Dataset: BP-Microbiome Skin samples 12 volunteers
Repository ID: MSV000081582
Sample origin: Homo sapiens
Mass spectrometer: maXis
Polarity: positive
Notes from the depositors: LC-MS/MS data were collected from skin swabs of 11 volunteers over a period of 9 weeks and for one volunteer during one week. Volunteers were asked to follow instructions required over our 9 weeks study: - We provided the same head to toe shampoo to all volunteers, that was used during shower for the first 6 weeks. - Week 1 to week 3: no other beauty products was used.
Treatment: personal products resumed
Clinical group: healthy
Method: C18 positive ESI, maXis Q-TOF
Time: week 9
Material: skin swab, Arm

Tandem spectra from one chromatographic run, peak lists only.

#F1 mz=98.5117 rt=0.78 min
87.005 ... 999, 96.012 ... 981

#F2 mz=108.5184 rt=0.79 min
97.514 ... 999, 98.512 ... 850, 87.002 ... 621, 90.963 ... 496, 90.944 ... 362

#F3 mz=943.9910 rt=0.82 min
943.988 ... 999, 845.828 ... 480, 730.969 ... 460, 433.654 ... 428, 705.953 ... 409, 426.194 ... 344, 824.965 ... 331, 735.804 ... 324, 736.937 ... 318, 562.878 ... 311, 344.116 ... 305, 588.090 ... 305, 570.943 ... 298, 680.574 ... 285, 646.821 ... 272, 691.011 ... 266, 869.974 ... 266, 500.243 ... 260, 677.973 ... 246, 748.786 ... 240, 809.757 ... 234, 909.918 ... 234, 929.015 ... 234, 690.416 ... 227, 878.927 ... 221, 688.985 ... 214, 787.081 ... 208, 664.720 ... 188

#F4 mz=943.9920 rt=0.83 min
943.989 ... 999, 464.975 ... 228, 258.984 ... 225, 120.991 ... 211, 912.859 ... 194, 393.943 ... 187, 741.065 ... 183, 694.763 ... 162, 583.893 ... 145, 769.092 ... 142, 650.431 ... 138, 647.028 ... 135, 818.452 ... 135, 868.731 ... 131, 529.990 ... 128, 389.089 ... 121, 543.897 ... 118, 321.101 ... 111, 609.944 ... 111, 922.011 ... 107, 708.654 ... 104, 830.645 ... 100, 900.927 ... 93, 776.963 ... 86, 339.350 ... 80, 656.743 ... 80, 123.003 ... 21, 156.019 ... 21

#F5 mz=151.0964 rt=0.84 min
89.060 ... 999, 135.100 ... 984, 117.092 ... 835, 131.975 ... 835, 128.985 ... 775, 132.000 ... 641, 106.068 ... 626, 118.834 ... 477

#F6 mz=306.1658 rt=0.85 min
175.071 ... 999, 147.076 ... 803, 219.135 ... 507, 132.100 ... 494, 306.166 ... 439, 288.151 ... 393, 270.141 ... 270, 173.132 ... 253, 220.140 ... 251, 176.072 ... 167, 86.098 ... 163, 201.121 ... 144, 304.147 ... 144, 175.788 ... 138, 261.142 ... 138, 129.068 ... 136, 174.785 ... 136, 183.111 ... 134, 219.171 ... 124, 271.146 ... 124, 202.128 ... 117, 134.101 ... 115, 288.115 ... 113, 114.061 ... 111, 139.077 ... 109, 133.106 ... 103, 203.124 ... 103, 252.167 ... 103

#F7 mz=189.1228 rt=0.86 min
143.119 ... 999, 189.125 ... 882, 118.934 ... 575, 119.092 ... 541, 132.103 ... 541, 136.118 ... 508, 133.108 ... 500, 170.909 ... 491, 145.050 ... 475, 163.118 ... 408, 137.054 ... 400, 171.101 ... 391, 130.048 ... 325, 179.910 ... 50

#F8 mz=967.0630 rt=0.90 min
922.005 ... 999, 789.976 ... 396, 761.997 ... 297, 744.657 ... 284, 596.872 ... 258, 250.906 ... 250, 283.089 ... 233, 924.001 ... 228, 720.958 ... 215, 453.939 ... 190, 619.803 ... 177, 627.956 ... 177, 823.618 ... 177, 690.379 ... 172, 547.705 ... 168, 848.987 ... 164, 923.000 ... 159, 743.502 ... 155, 962.972 ... 155, 657.977 ... 142, 772.304 ... 134, 863.407 ... 134, 401.957 ... 129, 635.967 ... 129, 675.966 ... 129, 943.277 ... 125, 457.474 ... 121, 748.900 ... 112

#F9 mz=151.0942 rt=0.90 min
135.098 ... 999, 133.000 ... 508, 91.054 ... 456, 97.095 ... 123

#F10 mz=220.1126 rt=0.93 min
175.088 ... 999, 98.027 ... 703, 218.036 ... 592, 103.072 ... 583, 202.122 ... 518, 132.108 ... 490, 158.059 ... 444, 172.856 ... 444, 176.115 ... 342, 141.023 ... 296, 185.090 ... 139

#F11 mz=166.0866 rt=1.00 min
120.080 ... 999, 79.055 ... 543, 166.091 ... 500, 103.074 ... 485, 107.049 ... 455, 149.059 ... 441, 147.986 ... 433, 138.995 ... 382, 126.073 ... 330

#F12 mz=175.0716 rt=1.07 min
157.004 ... 999, 159.073 ... 837, 97.065 ... 729, 128.946 ... 648, 157.046 ... 648, 141.088 ... 621, 146.957 ... 607, 115.100 ... 540, 130.136 ... 513, 158.074 ... 472, 175.071 ... 459

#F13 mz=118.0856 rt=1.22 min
118.086 ... 999, 76.039 ... 193

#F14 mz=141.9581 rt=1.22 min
102.033 ... 999, 111.044 ... 723, 79.053 ... 593, 96.086 ... 528, 124.021 ... 512, 114.091 ... 471, 86.964 ... 463, 123.080 ... 414, 97.028 ... 357, 97.992 ... 300, 102.085 ... 146, 97.059 ... 122, 125.008 ... 97

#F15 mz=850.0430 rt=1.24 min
807.995 ... 999, 483.830 ... 339, 655.917 ... 321, 698.997 ... 315, 639.993 ... 304, 560.338 ... 298, 336.022 ... 292, 809.009 ... 280, 845.879 ... 269, 299.932 ... 263, 589.333 ... 263, 544.096 ... 257, 711.960 ... 245, 604.110 ... 240, 754.633 ... 228, 227.081 ... 222, 560.023 ... 222, 738.210 ... 222, 527.102 ... 216, 490.552 ... 210, 664.663 ... 210, 765.881 ... 210, 226.997 ... 199, 461.838 ... 199, 791.397 ... 199, 406.938 ... 193, 543.938 ... 193, 583.960 ... 193

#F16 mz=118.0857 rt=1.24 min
118.085 ... 999, 113.042 ... 154

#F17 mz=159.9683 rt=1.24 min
141.959 ... 999, 159.967 ... 968, 149.990 ... 453, 97.968 ... 372, 114.965 ... 348, 136.948 ... 348, 143.994 ... 335, 141.086 ... 285, 132.076 ... 273, 90.948 ... 267, 143.963 ... 254, 137.968 ... 217, 97.069 ... 143, 148.974 ... 105

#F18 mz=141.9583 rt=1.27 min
111.043 ... 999, 100.954 ... 931, 107.082 ... 813

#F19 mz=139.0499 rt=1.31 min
84.960 ... 999, 121.041 ... 981, 102.969 ... 847, 120.980 ... 660, 139.052 ... 526, 80.945 ... 500, 116.960 ... 490

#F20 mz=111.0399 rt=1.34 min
97.030 ... 999, 99.015 ... 951, 87.007 ... 749, 96.010 ... 725, 105.017 ... 725, 111.041 ... 619, 88.020 ... 535

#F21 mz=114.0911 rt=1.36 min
114.094 ... 999, 96.961 ... 212, 96.080 ... 199, 83.848 ... 79

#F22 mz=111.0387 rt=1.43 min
99.012 ... 999, 87.004 ... 552, 88.026 ... 337, 91.028 ... 337, 100.027 ... 237

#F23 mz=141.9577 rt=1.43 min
125.096 ... 999, 139.983 ... 601, 83.087 ... 495, 126.097 ... 456, 124.037 ... 446, 123.045 ... 378, 94.987 ... 58

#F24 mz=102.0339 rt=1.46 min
88.022 ... 999, 84.961 ... 367, 94.042 ... 244

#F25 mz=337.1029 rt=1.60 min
337.100 ... 999, 321.091 ... 440, 298.897 ... 412, 221.910 ... 398, 307.903 ... 377, 139.051 ... 328, 158.995 ... 321, 295.142 ... 321, 151.100 ... 300, 278.193 ... 175, 276.948 ... 147

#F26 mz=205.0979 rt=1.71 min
188.072 ... 999, 146.061 ... 809, 117.055 ... 401, 163.939 ... 372, 171.099 ... 372, 188.089 ... 365, 184.075 ... 357, 170.063 ... 350, 117.036 ... 314, 181.950 ... 270, 156.171 ... 146, 188.140 ... 117

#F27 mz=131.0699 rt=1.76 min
113.962 ... 999, 97.010 ... 657, 120.014 ... 620, 88.022 ... 592, 87.001 ... 555, 115.864 ... 518, 111.022 ... 509, 86.095 ... 500, 97.024 ... 333, 96.008 ... 278

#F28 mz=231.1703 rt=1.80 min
231.169 ... 999, 132.102 ... 532, 197.078 ... 517, 157.091 ... 422, 137.096 ... 343, 126.994 ... 303, 214.117 ... 293, 189.071 ... 239, 79.113 ... 214, 101.062 ... 204, 133.099 ... 184, 154.081 ... 179, 186.087 ... 164, 185.098 ... 85

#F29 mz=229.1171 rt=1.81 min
116.072 ... 999, 183.114 ... 780, 137.096 ... 495, 141.957 ... 479, 139.079 ... 471, 182.012 ... 471, 213.112 ... 430, 191.944 ... 422, 185.163 ... 414, 149.056 ... 398, 218.045 ... 398, 132.098 ... 390, 118.085 ... 374, 136.006 ... 349, 195.939 ... 276, 195.080 ... 97, 132.911 ... 49

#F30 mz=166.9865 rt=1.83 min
121.103 ... 999, 97.028 ... 941, 149.098 ... 918, 139.107 ... 639, 151.099 ... 511, 148.976 ... 488, 91.054 ... 465, 80.911 ... 267
